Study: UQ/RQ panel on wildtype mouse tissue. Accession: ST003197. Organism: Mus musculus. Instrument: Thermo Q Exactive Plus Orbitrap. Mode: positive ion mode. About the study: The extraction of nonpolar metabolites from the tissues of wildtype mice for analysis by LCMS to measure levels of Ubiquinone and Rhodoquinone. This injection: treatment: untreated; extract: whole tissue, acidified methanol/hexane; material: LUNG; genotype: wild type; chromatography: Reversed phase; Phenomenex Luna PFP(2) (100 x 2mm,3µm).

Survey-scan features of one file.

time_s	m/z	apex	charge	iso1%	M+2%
582	811.621	5.5e4	-	-	-
582	889.486	5.4e4	-	-	-
582	891.502	4.9e4	-	-	-
582	822.615	4.7e4	-	-	-
582	802.601	3.8e4	-	-	-
582	872.732	3.7e4	-	-	-
583	909.496	6.0e4	1	72	-
583	847.478	5.9e4	-	-	-
583	827.471	5.7e4	-	-	-
583	811.493	5.4e4	1	66	-
583	773.570	5.1e4	-	-	-
583	825.459	4.7e4	-	-	-
583	821.458	4.1e4	-	-	-
583	851.469	3.9e4	-	-	-
583	760.466	3.6e4	1	40	-
583	846.483	3.6e4	-	-	-
583	887.476	3.3e4	1	83	-
583	652.450	3.3e4	-	-	-
583	928.759	3.1e4	-	-	-
583	731.424	2.9e4	1	75	-
583	982.405	2.9e4	-	-	-
583	637.556	2.4e4	-	-	-
583	651.440	2.4e4	-	-	-
583	863.471	5.4e4	-	-	-
583	984.418	5.1e4	1	65	75
583	831.468	4.8e4	-	-	-
583	899.489	4.7e4	1	68	-
583	845.462	4.4e4	-	-	-
583	824.486	4.1e4	-	-	-
583	717.565	3.2e4	-	-	-
583	815.525	3.0e4	-	-	-
583	803.486	2.9e4	-	-	-
583	789.643	2.8e4	-	-	-
583	843.479	2.5e4	-	-	-
583	858.502	2.5e4	-	-	-
583	972.408	2.4e4	-	-	-
583	606.785	2.4e4	-	-	-
583	810.482	6.3e4	-	-	-
583	759.456	4.2e4	-	-	-
583	785.480	4.2e4	-	-	-
583	814.671	3.4e4	-	-	-
583	865.489	3.3e4	-	-	-
583	892.518	3.3e4	-	-	-
583	845.001	2.7e4	-	-	-
583	831.998	2.5e4	-	-	-
583	954.426	2.3e4	-	-	-
583	958.389	4.5e4	-	-	-
583	801.475	3.2e4	-	-	-
583	934.424	2.8e4	-	-	-
583	822.001	2.3e4	-	-	-
583	958.402	4.0e4	-	-	-
583	976.395	3.2e4	-	-	-
583	699.405	3.1e4	-	-	-
583	705.558	2.8e4	-	-	-
583	935.432	2.7e4	-	-	-
583	648.677	2.6e4	-	-	-
583	851.004	2.4e4	-	-	-
583	975.407	2.4e4	-	-	-
583	632.774	4.6e4	1	36	-
583	823.467	4.3e4	-	-	-
583	985.411	3.2e4	-	-	-
583	830.984	3.1e4	-	-	-
583	884.494	2.6e4	-	-	-
583	870.486	2.6e4	-	-	-
583	697.901	2.3e4	2	105	-
583	631.774	2.8e4	-	-	-
583	626.763	2.5e4	-	-	-
583	937.446	2.5e4	2	64	-
583	952.424	2.5e4	-	-	-
583	924.476	2.5e4	-	-	-
584	812.622	5.0e4	-	-	-
584	821.435	4.8e4	-	-	-
584	619.310	3.0e4	-	-	-
584	801.488	2.9e4	-	-	-
584	786.489	2.9e4	1	75	-
584	953.407	2.9e4	-	-	-
584	951.433	2.6e4	-	-	-
584	843.991	2.6e4	-	-	-
584	911.486	2.6e4	-	-	-
584	966.430	2.5e4	-	-	-
584	988.424	2.4e4	-	-	-
584	823.003	2.4e4	-	-	-
584	855.490	5.2e4	-	-	-
584	844.488	4.3e4	-	-	-
584	886.501	3.7e4	-	-	-
584	857.503	3.1e4	-	-	-
584	830.479	3.0e4	-	-	-
584	818.467	2.5e4	-	-	-
584	920.726	2.5e4	-	-	-
584	841.993	2.5e4	-	-	-
584	663.337	2.4e4	-	-	-
584	978.416	2.4e4	-	-	-
584	867.476	2.3e4	-	-	-
584	977.432	2.3e4	-	-	-
584	862.489	5.3e4	-	-	-
584	799.585	3.9e4	-	-	-
584	822.467	3.5e4	-	-	-
584	881.488	3.4e4	-	-	-
584	802.482	2.9e4	-	-	-
584	656.563	2.9e4	-	-	-
584	853.997	2.6e4	-	-	-
584	959.424	2.5e4	-	-	-
584	953.433	2.4e4	-	-	-
584	974.387	2.4e4	-	-	-
584	850.475	4.6e4	-	-	-
584	942.464	3.4e4	-	-	-
584	813.516	2.7e4	-	-	-
584	847.005	2.5e4	-	-	-
584	967.464	2.3e4	-	-	-
584	625.394	6.1e4	-	-	-
584	873.478	5.8e4	-	-	-
584	848.468	5.5e4	-	-	-
584	944.496	5.4e4	-	-	-
584	885.491	4.7e4	-	-	-
584	860.487	4.4e4	-	-	-
584	898.485	3.4e4	-	-	-
584	883.498	3.0e4	-	-	-
584	854.978	2.6e4	-	-	-
584	955.430	2.4e4	1	81	101
584	871.471	6.1e4	-	-	-
584	863.481	5.1e4	1	78	-
584	875.482	5.0e4	-	-	-
584	851.467	4.9e4	-	-	-
584	891.492	4.6e4	-	-	-
584	876.473	3.9e4	2	59	-
584	870.701	2.4e4	-	-	-
584	968.426	2.3e4	-	-	-
585	895.466	4.7e4	-	-	-
585	890.481	4.6e4	-	-	-
585	826.466	4.3e4	-	-	-
585	900.477	3.7e4	-	-	-
585	917.456	3.7e4	-	-	-
585	829.478	3.2e4	-	-	-
585	879.476	2.8e4	-	-	-
585	837.986	2.6e4	1	67	-
585	965.432	2.4e4	-	-	-
585	856.485	4.8e4	-	-	-
585	902.476	3.8e4	-	-	-
585	815.712	2.9e4	-	-	-
585	698.903	2.6e4	-	-	-
585	873.990	2.4e4	1	64	-
585	892.468	6.1e4	-	-	-
585	821.433	5.4e4	-	-	-
585	876.484	4.2e4	-	-	-
585	910.513	4.2e4	-	-	-
585	901.474	3.7e4	-	-	-
585	899.474	5.1e4	-	-	-
585	869.466	5.1e4	1	84	-
585	849.477	5.0e4	-	-	-
585	895.476	4.9e4	-	-	-
585	939.467	2.7e4	-	-	-
585	872.712	2.7e4	-	-	-
585	856.500	4.3e4	-	-	-
585	614.629	3.8e4	-	-	-
585	833.590	6.0e4	-	-	-
585	909.515	4.3e4	-	-	-
585	908.499	3.4e4	-	-	-
585	877.472	3.4e4	-	-	-
585	926.502	3.3e4	-	-	-
585	847.467	6.2e4	-	-	-
585	846.460	4.0e4	-	-	-
585	842.453	3.0e4	-	-	-
586	874.483	5.4e4	-	-	-
586	774.548	4.8e4	-	-	-
586	878.493	3.5e4	-	-	-
586	880.485	3.4e4	-	-	-
586	906.498	3.0e4	-	-	-
586	915.461	2.8e4	-	-	-
586	918.467	2.5e4	-	-	-
586	919.474	2.5e4	-	-	-
586	815.699	4.7e4	-	-	-
586	656.568	3.3e4	-	-	-
586	820.455	3.2e4	-	-	-
586	905.489	3.2e4	-	-	-
586	947.505	2.8e4	-	-	-
586	737.584	2.3e4	-	-	-
586	882.493	3.8e4	-	-	-
586	721.568	3.1e4	-	-	-
586	907.500	2.3e4	-	-	-
586	878.480	3.0e4	-	-	-
586	943.488	5.2e4	-	-	-
586	788.623	5.1e4	-	-	-
586	708.550	4.7e4	-	-	-
586	714.518	3.7e4	-	-	-
586	925.506	3.1e4	-	-	-
586	676.522	2.7e4	-	-	-
586	742.552	2.5e4	-	-	-
587	945.490	5.1e4	1	47	-
587	858.531	3.9e4	-	-	-
587	910.523	3.2e4	-	-	-
587	881.500	3.0e4	-	-	-
587	921.495	2.4e4	-	-	-
587	897.489	4.3e4	-	-	-
587	788.634	4.1e4	-	-	-
587	916.455	3.6e4	-	-	-
587	851.474	2.9e4	-	-	-
587	811.655	4.7e4	-	-	-
587	940.460	4.1e4	-	-	-
587	885.541	4.0e4	-	-	-
587	876.475	3.1e4	-	-	-
587	906.483	2.5e4	-	-	-
587	815.576	5.8e4	-	-	-
587	653.548	5.7e4	1	51	-
587	942.477	4.2e4	-	-	-
587	705.566	4.2e4	-	-	-
587	879.491	2.4e4	-	-	-
587	815.559	6.0e4	-	-	-
587	905.503	2.4e4	1	88	-
588	884.543	4.3e4	-	-	-
588	910.549	2.3e4	-	-	-
588	939.467	3.5e4	-	-	-
588	876.491	2.8e4	-	-	-
588	858.536	4.3e4	-	-	-
588	822.458	2.3e4	-	-	-
588	885.552	4.4e4	-	-	-
588	825.448	2.4e4	-	-	-
588	849.468	3.0e4	-	-	-
588	611.541	2.3e4	-	-	-
588	841.581	4.4e4	-	-	-
588	898.474	4.0e4	-	-	-
588	816.566	3.7e4	-	-	-
588	826.472	2.5e4	-	-	-
588	602.521	2.3e4	-	-	-
588	606.553	5.7e4	-	-	-
588	868.468	5.2e4	-	-	-
588	844.460	3.7e4	-	-	-
589	861.544	2.7e4	-	-	-
589	842.440	3.6e4	-	-	-
589	910.561	2.6e4	-	-	-
589	824.449	4.0e4	-	-	-
589	820.440	2.3e4	-	-	-
589	800.557	2.4e4	-	-	-
589	789.531	4.7e4	-	-	-
590	872.471	5.1e4	-	-	-
590	897.476	3.9e4	-	-	-
590	858.515	3.6e4	-	-	-
590	600.509	4.9e4	-	-	-
590	822.435	3.3e4	-	-	-
590	866.451	3.5e4	-	-	-
590	886.477	3.3e4	-	-	-
590	937.457	3.2e4	-	-	-
590	889.576	2.6e4	-	-	-
590	854.407	4.4e4	1	58	-
590	822.445	3.8e4	1	62	-
590	890.457	6.0e4	-	-	-
590	913.443	3.7e4	-	-	-
590	818.433	2.3e4	-	-	-
591	824.462	3.8e4	-	-	-
591	896.473	5.9e4	-	-	-
591	630.542	3.1e4	-	-	-
591	772.558	4.1e4	-	-	-
591	914.453	2.8e4	-	-	-
591	861.553	2.5e4	-	-	-
592	891.467	4.1e4	-	-	-
592	824.450	3.8e4	-	-	-
592	886.481	3.0e4	-	-	-
592	846.474	2.4e4	-	-	-
594	762.526	2.5e4	-	-	-
594	882.502	2.6e4	-	-	-
594	721.568	2.5e4	-	-	-
595	854.427	2.3e4	1	61	-
595	772.579	3.9e4	-	-	-
595	815.569	4.3e4	-	-	-
595	889.595	2.6e4	-	-	-
596	882.513	2.7e4	-	-	-
597	815.684	3.6e4	-	-	-
597	905.612	3.4e4	-	-	-
598	788.544	6.3e4	-	-	-
598	719.562	3.3e4	-	-	-
598	815.700	3.9e4	-	-	-
599	719.552	3.4e4	-	-	-
599	905.583	2.7e4	-	-	-
600	815.556	4.7e4	1	73	-
601	886.555	2.4e4	-	-	-
601	856.503	2.4e4	-	-	-
601	860.539	5.6e4	1	52	50
601	830.573	4.0e4	-	-	-
601	905.524	3.0e4	-	-	-
601	800.556	6.2e4	1	53	-
601	802.573	3.6e4	-	-	-
601	763.504	2.6e4	-	-	-
601	880.501	5.8e4	-	-	-
601	762.491	4.6e4	-	-	-
601	729.415	3.3e4	-	-	-
601	906.497	2.6e4	-	-	-
602	834.519	5.7e4	-	-	-
602	822.522	4.4e4	1	51	-
602	819.581	4.2e4	-	-	-
602	903.483	3.1e4	-	-	-
602	931.528	4.6e4	1	59	-
602	822.538	4.0e4	-	-	-
602	824.548	3.1e4	-	-	-
602	907.520	3.8e4	-	-	-
602	772.535	3.4e4	-	-	-
602	896.539	3.0e4	-	-	-
602	857.511	2.8e4	-	-	-
602	745.563	2.7e4	-	-	-
602	872.542	2.3e4	-	-	-
602	872.529	2.5e4	1	51	-
602	835.523	3.6e4	-	-	-
602	787.503	3.7e4	-	-	-
602	908.528	3.0e4	-	-	-
602	884.535	2.9e4	-	-	-
603	762.489	4.2e4	-	-	-
603	900.576	2.4e4	-	-	-
603	745.571	2.9e4	-	-	-
603	886.553	2.5e4	-	-	-
604	788.538	4.9e4	-	-	-
604	925.517	2.7e4	-	-	-
604	820.521	4.1e4	1	46	-
604	772.516	4.6e4	-	-	-
604	844.522	3.5e4	1	65	-
604	874.487	3.1e4	1	60	-
604	877.570	2.4e4	-	-	-
604	834.514	3.6e4	-	-	-
605	876.561	4.8e4	-	-	-
606	798.596	5.9e4	-	-	-
607	815.562	4.2e4	-	-	-
607	835.610	2.6e4	-	-	-
608	902.586	3.4e4	-	-	-
608	745.557	4.8e4	-	-	-
609	816.566	2.8e4	-	-	-
609	889.587	2.4e4	-	-	-
610	815.557	4.0e4	-	-	-
611	772.575	3.8e4	-	-	-
611	835.604	3.1e4	-	-	-
611	705.579	2.9e4	-	-	-
612	816.557	2.7e4	1	39	-
612	789.548	2.5e4	-	-	-
612	829.563	2.4e4	-	-	-
613	772.588	3.7e4	-	-	-
614	789.549	2.7e4	-	-	-
614	692.520	2.8e4	-	-	-
614	719.557	3.5e4	-	-	-
614	625.394	5.1e4	-	-	-
614	669.421	5.0e4	-	-	-
614	817.463	4.5e4	-	-	-
614	713.445	4.0e4	-	-	-
615	680.484	3.6e4	1	43	-
615	731.588	5.2e4	-	-	-
615	829.563	2.4e4	-	-	-
616	793.570	3.9e4	-	-	-
616	835.603	2.9e4	-	-	-
616	816.554	2.8e4	-	-	-
616	705.575	2.6e4	-	-	-
617	772.589	4.2e4	-	-	-
617	816.571	2.8e4	-	-	-
618	772.580	3.3e4	-	-	-
619	816.556	2.9e4	-	-	-
620	881.510	2.3e4	-	-	-
621	815.558	4.2e4	-	-	-
621	721.565	2.7e4	-	-	-
621	717.543	2.5e4	-	-	-
622	731.588	5.4e4	-	-	-
622	691.512	4.3e4	-	-	-
622	719.559	3.5e4	-	-	-
623	886.557	2.6e4	-	-	-
623	816.551	2.7e4	-	-	-
624	772.578	4.0e4	-	-	-
624	815.576	3.5e4	-	-	-
624	771.561	4.8e4	-	-	-
624	835.629	3.5e4	-	-	-
624	705.580	2.8e4	-	-	-
625	816.568	2.7e4	-	-	-
625	772.594	3.8e4	-	-	-
626	816.552	2.7e4	-	-	-
626	835.604	2.9e4	-	-	-
627	815.573	3.7e4	-	-	-
628	771.560	4.0e4	-	-	-
629	816.553	2.6e4	-	-	-
630	815.695	4.8e4	-	-	-
630	815.560	3.8e4	-	-	-
630	772.578	3.9e4	-	-	-
630	835.603	3.0e4	-	-	-
630	788.638	2.4e4	-	-	-
631	816.551	2.6e4	-	-	-
632	815.556	4.0e4	-	-	-
633	835.628	3.5e4	-	-	-
633	705.584	2.8e4	-	-	-
633	835.603	3.1e4	-	-	-
633	788.539	6.2e4	-	-	-
633	772.579	3.7e4	-	-	-
634	771.530	4.3e4	-	-	-
634	762.518	3.8e4	-	-	-
634	816.572	2.5e4	-	-	-
635	772.580	3.9e4	-	-	-
636	785.576	5.9e4	-	-	-
636	816.549	2.9e4	-	-	-
636	641.366	6.1e4	1	44	-
636	685.392	5.8e4	1	38	-
636	729.418	4.3e4	-	-	-
637	665.460	2.4e4	-	-	-
637	785.576	5.8e4	-	-	-
637	816.572	2.5e4	-	-	-
637	795.583	2.7e4	-	-	-
637	607.500	3.7e4	-	-	-
637	788.516	6.0e4	-	-	-
638	772.597	4.2e4	-	-	-
638	771.525	4.1e4	-	-	-
638	772.579	4.0e4	-	-	-
